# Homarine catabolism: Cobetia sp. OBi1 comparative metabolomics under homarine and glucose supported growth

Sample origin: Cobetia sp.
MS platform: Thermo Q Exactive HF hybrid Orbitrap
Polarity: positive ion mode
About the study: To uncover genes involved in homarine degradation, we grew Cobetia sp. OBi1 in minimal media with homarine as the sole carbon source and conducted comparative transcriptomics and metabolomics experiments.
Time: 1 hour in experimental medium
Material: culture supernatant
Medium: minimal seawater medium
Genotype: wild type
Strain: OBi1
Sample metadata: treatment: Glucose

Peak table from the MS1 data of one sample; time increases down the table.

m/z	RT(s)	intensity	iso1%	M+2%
75.056	1301	1.2e5	-	-
140.972	1301	3.8e4	-	-
144.928	1302	1.2e5	-	-
182.078	1302	5.8e4	-	-
75.101	1303	1.0e5	-	-
253.965	1303	2.6e4	-	-
296.927	1303	4.8e4	-	-
123.008	1303	2.9e4	-	-
274.995	1303	2.8e4	-	-
199.997	1303	2.4e4	-	-
284.868	1303	2.3e4	-	-
337.941	1303	2.2e4	-	-
120.973	1304	1.4e5	-	-
219.983	1304	4.6e4	-	-
230.085	1304	3.0e4	-	-
142.087	1304	2.1e4	-	-
335.907	1304	1.9e4	-	-
340.916	1304	1.9e4	-	-
183.029	1304	1.9e4	-	-
362.928	1304	1.8e4	-	-
196.108	1304	1.7e4	-	-
212.986	1305	4.9e4	-	-
93.022	1306	1.2e5	-	-
157.029	1306	8.1e4	-	-
236.898	1306	4.3e4	-	-
273.961	1306	3.2e4	-	-
333.056	1306	2.8e4	-	-
198.962	1306	2.6e4	-	-
199.042	1306	2.4e4	-	-
277.924	1306	2.3e4	-	-
217.008	1306	2.2e4	-	-
326.884	1306	2.0e4	-	-
277.062	1306	1.9e4	-	-
240.999	1306	1.9e4	-	-
231.983	1306	1.8e4	-	-
60.067	1308	3.2e4	-	-
261.947	1309	6.9e4	-	-
124.004	1309	2.6e4	-	-
245.096	1310	1.2e5	14	-
75.101	1310	9.8e4	-	-
154.948	1310	2.6e4	-	-
92.071	1310	2.4e4	-	-
227.212	1310	1.9e4	-	-
218.896	1312	3.7e4	-	-
260.913	1313	5.9e4	-	-
100.025	1313	4.1e4	-	-
203.956	1314	1.3e5	-	-
116.002	1314	6.5e4	-	-
168.946	1314	5.4e4	-	-
178.903	1314	2.5e4	-	-
274.944	1314	2.0e4	-	-
181.939	1314	1.7e4	-	-
162.929	1315	1.4e5	-	-
119.040	1315	1.1e5	-	-
94.046	1315	8.3e4	-	-
140.022	1315	7.3e4	-	-
268.894	1315	6.6e4	-	-
161.050	1315	6.3e4	-	-
226.937	1315	6.2e4	-	-
181.031	1315	5.0e4	-	-
218.949	1315	4.2e4	-	-
121.973	1315	3.3e4	-	-
239.965	1315	3.2e4	-	-
199.006	1315	2.3e4	-	-
124.004	1316	3.1e4	-	-
302.869	1316	2.2e4	-	-
61.042	1316	2.1e4	-	-
113.060	1316	1.9e4	-	-
170.118	1316	1.8e4	-	-
197.009	1317	1.4e5	-	-
